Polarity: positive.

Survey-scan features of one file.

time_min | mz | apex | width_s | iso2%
17.99 | 288.888 | 1.8e1 | 5 | -
17.99 | 361.803 | 1.6e1 | 4 | -
17.99 | 552.651 | 1.0e1 | 5 | -
17.99 | 206.433 | 7.5e0 | 9 | -
18.01 | 480.714 | 2.7e1 | 5 | -
18.01 | 117.937 | 2.4e1 | 4 | -
18.01 | 238.374 | 2.0e1 | 8 | -
18.02 | 110.524 | 3.0e1 | 5 | -
18.02 | 109.021 | 1.6e1 | 5 | -
18.02 | 513.823 | 1.0e1 | 4 | -
18.03 | 361.795 | 1.8e1 | 6 | -
18.04 | 512.827 | 2.9e1 | 8 | -
18.04 | 318.803 | 2.8e1 | 4 | -
18.04 | 112.516 | 7.3e0 | 10 | -
18.04 | 125.465 | 5.5e0 | 5 | -
18.05 | 102.010 | 5.9e0 | 4 | -
18.05 | 185.923 | 1.4e1 | 5 | -
18.05 | 526.704 | 7.1e0 | 3 | -
18.05 | 110.963 | 7.1e0 | 4 | -
18.06 | 285.897 | 2.2e1 | 6 | -
18.06 | 217.860 | 1.1e1 | 4 | -
18.07 | 364.789 | 1.4e1 | 6 | -
18.08 | 263.868 | 3.7e1 | 8 | -
18.08 | 510.838 | 7.1e0 | 3 | -
18.08 | 296.827 | 5.1e0 | 5 | -
18.09 | 261.877 | 1.4e1 | 5 | -
18.09 | 451.797 | 1.2e1 | 5 | -
18.09 | 100.013 | 1.1e1 | 4 | -
18.09 | 494.813 | 1.1e1 | 3 | -
18.10 | 241.887 | 3.3e1 | 6 | -
18.10 | 157.998 | 1.2e1 | 3 | -
18.10 | 264.880 | 9.8e0 | 5 | -
18.10 | 148.980 | 5.1e0 | 5 | -
18.10 | 242.893 | 9.1e0 | 4 | -
18.10 | 330.816 | 6.1e0 | 4 | -
18.12 | 135.941 | 5.1e0 | 4 | -
18.13 | 147.969 | 3.7e1 | 4 | -
18.13 | 244.875 | 2.7e1 | 10 | -
18.14 | 361.807 | 1.7e1 | 4 | -
18.14 | 131.935 | 7.7e0 | 4 | -
18.14 | 195.996 | 6.1e0 | 4 | -
18.14 | 380.769 | 5.1e0 | 5 | -
18.15 | 248.870 | 1.3e1 | 4 | -
18.15 | 127.969 | 9.1e0 | 5 | -
18.15 | 398.753 | 8.1e0 | 5 | -
18.16 | 276.897 | 2.7e1 | 3 | -
18.16 | 100.509 | 1.7e1 | 7 | -
18.17 | 262.860 | 1.6e1 | 6 | -
18.17 | 480.726 | 1.5e1 | 4 | -
18.17 | 433.741 | 5.1e0 | 3 | -
18.19 | 305.901 | 2.3e1 | 5 | -
18.19 | 470.794 | 5.1e0 | 4 | -
18.19 | 196.004 | 4.1e0 | 5 | -
18.21 | 145.939 | 3.7e1 | 4 | -
18.21 | 241.890 | 2.2e1 | 6 | -
18.21 | 184.979 | 1.5e1 | 4 | -
18.21 | 131.930 | 1.1e1 | 6 | -
18.21 | 176.971 | 6.1e0 | 2 | -
18.22 | 103.958 | 8.0e0 | 3 | -
18.22 | 160.966 | 6.3e0 | 7 | -
18.22 | 112.517 | 3.0e0 | 3 | -
18.23 | 193.925 | 1.5e1 | 5 | -
18.23 | 293.847 | 1.4e1 | 3 | -
18.24 | 107.956 | 8.1e0 | 5 | -
18.24 | 365.798 | 7.1e0 | 4 | -
18.25 | 199.997 | 8.1e0 | 3 | -
18.25 | 238.373 | 6.1e0 | 5 | -
18.25 | 286.895 | 4.1e0 | 5 | -
18.25 | 550.646 | 3.0e0 | 2 | -
18.26 | 303.890 | 2.2e1 | 3 | -
18.26 | 130.010 | 8.1e0 | 2 | -
18.26 | 118.943 | 7.8e0 | 7 | -
18.27 | 112.017 | 1.0e1 | 5 | -
18.27 | 597.645 | 4.1e0 | 3 | -
18.27 | 418.776 | 3.0e0 | 3 | -
18.27 | 353.752 | 2.0e0 | 5 | -
18.27 | 114.972 | 3.7e1 | 6 | -
18.27 | 210.929 | 3.0e0 | 5 | -
18.28 | 363.788 | 2.7e1 | 6 | -
18.28 | 100.510 | 1.2e1 | 4 | -
18.28 | 235.884 | 8.1e0 | 7 | -
18.28 | 125.970 | 6.1e0 | 3 | -
18.28 | 139.027 | 5.0e0 | 3 | -
18.29 | 304.894 | 1.8e1 | 4 | -
18.29 | 149.955 | 1.3e1 | 9 | -
18.29 | 260.879 | 1.1e1 | 5 | -
18.29 | 273.883 | 5.1e0 | 7 | -
18.30 | 262.854 | 1.0e1 | 5 | -
18.32 | 453.787 | 1.5e1 | 3 | -
18.32 | 464.707 | 3.0e0 | 5 | -
18.32 | 196.001 | 3.0e0 | 3 | -
18.32 | 185.913 | 3.0e0 | 4 | -
18.32 | 306.904 | 9.1e0 | 4 | -
18.32 | 110.981 | 4.1e0 | 3 | -
18.32 | 250.856 | 3.0e0 | 5 | -
18.33 | 154.968 | 2.1e1 | 4 | -
18.33 | 157.999 | 1.3e1 | 4 | -
18.33 | 101.506 | 3.0e0 | 4 | -
18.34 | 310.856 | 7.1e0 | 5 | -
18.34 | 142.471 | 3.0e0 | 4 | -
18.35 | 112.020 | 5.1e0 | 4 | -
18.36 | 114.968 | 3.0e1 | 7 | -
18.36 | 487.716 | 3.0e0 | 3 | -
18.36 | 192.946 | 2.0e0 | 4 | -
18.37 | 100.939 | 1.0e1 | 3 | -
18.37 | 184.000 | 7.1e0 | 3 | -
18.37 | 169.981 | 7.1e0 | 5 | -
18.38 | 303.876 | 2.0e1 | 3 | -
18.38 | 108.964 | 1.0e1 | 4 | -
18.38 | 102.016 | 7.1e0 | 5 | -
18.38 | 110.975 | 3.0e0 | 4 | -
18.38 | 135.949 | 1.2e1 | 4 | -
18.38 | 143.082 | 2.0e0 | 4 | -
18.39 | 115.970 | 2.0e1 | 2 | -
18.39 | 414.749 | 7.1e0 | 4 | -
18.39 | 311.857 | 4.1e0 | 4 | -
18.40 | 480.705 | 7.1e0 | 2 | -
18.40 | 597.653 | 5.1e0 | 4 | -
18.40 | 234.943 | 5.1e0 | 6 | -
18.42 | 241.885 | 1.7e1 | 8 | -
18.42 | 391.268 | 4.1e0 | 3 | -
18.44 | 117.937 | 2.7e1 | 19 | -
18.44 | 101.503 | 3.0e0 | 5 | -
18.46 | 149.957 | 9.1e0 | 4 | -
18.46 | 105.959 | 6.1e0 | 7 | -
18.46 | 171.994 | 6.1e0 | 4 | -
18.47 | 143.959 | 3.7e1 | 17 | -
18.47 | 112.956 | 1.3e1 | 3 | -
18.47 | 107.955 | 1.1e1 | 11 | -
18.47 | 193.925 | 9.1e0 | 4 | -
18.47 | 265.870 | 4.6e0 | 2 | -
18.47 | 102.011 | 4.1e0 | 3 | -
18.48 | 248.857 | 5.3e0 | 4 | -
18.48 | 481.730 | 4.1e0 | 5 | -
18.48 | 154.993 | 1.2e1 | 6 | -
18.49 | 186.960 | 3.6e1 | 5 | -
18.49 | 146.938 | 1.5e1 | 3 | -
18.49 | 236.944 | 6.1e0 | 6 | -
18.49 | 112.023 | 2.0e0 | 5 | -
18.50 | 246.862 | 2.5e1 | 4 | -
18.51 | 262.858 | 9.1e0 | 2 | -
18.52 | 139.966 | 3.0e1 | 4 | -
18.52 | 156.969 | 1.1e1 | 7 | -
18.53 | 304.890 | 1.1e1 | 3 | -
18.53 | 112.970 | 1.0e1 | 4 | -
18.54 | 159.972 | 3.2e1 | 12 | -
18.54 | 137.964 | 5.1e0 | 5 | -
18.54 | 110.016 | 5.1e0 | 5 | -
18.54 | 303.883 | 1.3e1 | 10 | -
18.55 | 105.943 | 3.0e0 | 4 | -
18.56 | 217.876 | 3.0e0 | 4 | -
18.58 | 154.964 | 1.1e1 | 5 | -
18.58 | 305.915 | 3.0e0 | 3 | -
18.59 | 184.979 | 1.1e1 | 8 | -
18.59 | 102.089 | 3.0e0 | 4 | -
18.59 | 135.944 | 1.7e1 | 7 | -
18.59 | 414.758 | 6.1e0 | 6 | -
18.59 | 102.014 | 4.1e0 | 6 | -
18.60 | 258.891 | 3.6e1 | 8 | -
18.60 | 106.989 | 3.0e0 | 4 | -
18.62 | 119.946 | 3.0e0 | 4 | -
18.62 | 181.000 | 3.0e0 | 4 | -
18.63 | 111.973 | 1.2e1 | 7 | -
18.64 | 126.970 | 6.1e0 | 2 | -
18.64 | 105.959 | 4.1e0 | 6 | -
18.64 | 131.939 | 3.0e0 | 4 | -
18.65 | 114.968 | 1.9e1 | 5 | -
18.65 | 111.027 | 7.8e0 | 8 | -
18.65 | 116.951 | 4.1e0 | 4 | -
18.65 | 112.959 | 1.0e1 | 10 | -
18.66 | 263.874 | 1.6e1 | 4 | -
18.66 | 108.957 | 4.1e0 | 4 | -
18.67 | 161.968 | 3.0e0 | 4 | -
18.67 | 147.938 | 3.0e0 | 4 | -
18.68 | 117.937 | 3.4e1 | 9 | -
18.69 | 163.946 | 1.6e1 | 3 | -
18.71 | 146.937 | 2.2e1 | 4 | -
18.71 | 100.932 | 1.2e1 | 4 | -
18.73 | 139.017 | 4.8e0 | 4 | -
18.73 | 158.001 | 4.5e0 | 3 | -
18.75 | 139.962 | 2.7e1 | 3 | -
18.75 | 138.972 | 7.1e0 | 5 | -
18.76 | 107.954 | 1.3e1 | 5 | -
18.76 | 241.883 | 1.4e1 | 5 | -
18.77 | 125.964 | 3.6e0 | 5 | -
18.77 | 108.967 | 3.0e0 | 4 | -
18.77 | 113.923 | 3.0e0 | 5 | -
18.77 | 119.939 | 2.0e0 | 5 | -
18.78 | 142.966 | 2.3e1 | 6 | -
18.79 | 114.970 | 1.6e1 | 9 | -
18.79 | 100.935 | 1.3e1 | 5 | -
18.80 | 304.909 | 3.0e0 | 4 | -
18.81 | 157.997 | 6.1e0 | 4 | -
18.82 | 117.934 | 2.5e1 | 9 | -
18.82 | 126.950 | 5.1e0 | 4 | -
18.82 | 102.088 | 5.1e0 | 4 | -
18.82 | 137.966 | 2.0e0 | 5 | -
18.83 | 143.960 | 3.0e1 | 4 | -
18.84 | 146.942 | 1.6e1 | 7 | -
18.84 | 115.974 | 3.0e0 | 4 | -
18.86 | 159.966 | 2.0e1 | 5 | -
18.86 | 154.969 | 8.9e0 | 4 | -
18.87 | 235.877 | 6.1e0 | 6 | -
18.87 | 116.953 | 3.0e0 | 4 | -
18.87 | 144.973 | 4.1e0 | 3 | -
18.88 | 140.996 | 6.8e0 | 3 | -
18.88 | 139.027 | 4.1e0 | 4 | -
18.88 | 106.987 | 4.1e0 | 5 | -
18.90 | 143.960 | 3.1e1 | 7 | -
18.90 | 184.989 | 6.1e0 | 3 | -
18.92 | 112.955 | 8.1e0 | 5 | -
18.93 | 139.959 | 1.8e1 | 3 | -
18.94 | 117.937 | 3.5e1 | 8 | -
18.94 | 130.966 | 3.4e1 | 10 | -
18.94 | 151.945 | 2.0e0 | 5 | -
18.95 | 156.969 | 8.1e0 | 5 | -
18.95 | 106.997 | 5.1e0 | 3 | -
18.96 | 100.932 | 1.4e1 | 4 | -
18.97 | 101.965 | 9.1e0 | 4 | -
18.98 | 128.954 | 3.6e1 | 10 | -
18.98 | 118.944 | 3.4e1 | 9 | -
18.99 | 186.961 | 3.0e1 | 11 | -
18.99 | 149.958 | 5.1e0 | 6 | -
19.00 | 100.937 | 1.5e1 | 3 | -
19.01 | 139.963 | 1.8e1 | 5 | -
19.01 | 157.028 | 4.1e0 | 2 | -
19.02 | 143.964 | 3.2e1 | 3 | -
19.03 | 262.853 | 1.1e1 | 6 | -
19.03 | 126.955 | 5.3e0 | 4 | -
19.04 | 119.935 | 2.0e0 | 3 | -
19.05 | 146.939 | 1.7e1 | 11 | -
19.05 | 105.936 | 3.0e0 | 3 | -
19.08 | 263.864 | 9.1e0 | 4 | -
19.08 | 420.773 | 2.0e0 | 4 | -
19.09 | 258.890 | 1.8e1 | 8 | -
19.09 | 133.953 | 4.1e0 | 3 | -
19.09 | 125.987 | 3.0e0 | 3 | -
19.09 | 139.029 | 5.1e0 | 5 | -
19.10 | 118.947 | 3.3e1 | 4 | -
19.11 | 130.965 | 3.4e1 | 5 | -
19.11 | 135.950 | 3.1e1 | 5 | -
19.11 | 153.954 | 4.7e0 | 5 | -
19.11 | 149.955 | 4.1e0 | 4 | -
19.11 | 102.017 | 3.0e0 | 6 | -
19.12 | 106.991 | 6.1e0 | 4 | -
19.13 | 263.858 | 9.0e0 | 5 | -
19.14 | 154.997 | 3.0e0 | 5 | -
19.16 | 128.954 | 3.6e1 | 17 | -
19.18 | 139.019 | 6.1e0 | 4 | -
19.19 | 115.969 | 6.1e0 | 4 | -
19.20 | 412.750 | 2.0e0 | 3 | -
19.20 | 107.952 | 1.2e1 | 6 | -
19.20 | 235.873 | 5.1e0 | 4 | -
19.20 | 451.780 | 3.0e0 | 4 | -
19.20 | 371.321 | 2.0e0 | 6 | -
19.21 | 103.963 | 3.0e0 | 4 | -
19.22 | 135.946 | 2.8e1 | 9 | -
19.23 | 146.939 | 1.7e1 | 10 | -
19.23 | 163.938 | 1.5e1 | 6 | -
19.24 | 112.958 | 9.1e0 | 7 | -
19.26 | 186.960 | 2.3e1 | 6 | -
19.26 | 149.953 | 7.1e0 | 3 | -
19.26 | 391.278 | 3.0e0 | 6 | -
19.27 | 371.321 | 2.0e0 | 6 | -
19.28 | 107.951 | 1.2e1 | 3 | -
19.28 | 272.897 | 2.0e0 | 4 | -
19.29 | 102.098 | 3.0e0 | 5 | -
19.30 | 117.940 | 2.3e1 | 6 | -
19.30 | 159.970 | 1.5e1 | 6 | -
19.30 | 106.992 | 5.1e0 | 8 | -
19.31 | 143.962 | 2.5e1 | 7 | -
19.31 | 142.962 | 1.8e1 | 12 | -
19.32 | 114.977 | 5.7e0 | 3 | -
19.33 | 184.983 | 6.1e0 | 6 | -
19.34 | 128.042 | 4.1e0 | 3 | -
19.35 | 135.948 | 2.6e1 | 7 | -
19.35 | 101.963 | 3.0e0 | 6 | -
19.36 | 107.955 | 1.5e1 | 6 | -
19.36 | 115.934 | 2.0e0 | 5 | -
19.37 | 118.948 | 2.6e1 | 5 | -
19.37 | 163.940 | 1.9e1 | 5 | -
19.37 | 142.969 | 1.6e1 | 5 | -
19.37 | 111.028 | 8.1e0 | 6 | -
19.37 | 184.993 | 5.1e0 | 4 | -
19.40 | 105.968 | 4.1e0 | 4 | -
19.42 | 146.930 | 8.1e0 | 4 | -
19.42 | 186.964 | 2.7e1 | 5 | -
19.42 | 258.884 | 1.1e1 | 4 | -
19.43 | 115.965 | 5.1e0 | 4 | -
19.43 | 103.959 | 2.0e0 | 3 | -
19.45 | 126.957 | 4.1e0 | 4 | -
19.45 | 116.946 | 3.0e0 | 5 | -
19.46 | 131.972 | 3.0e0 | 5 | -
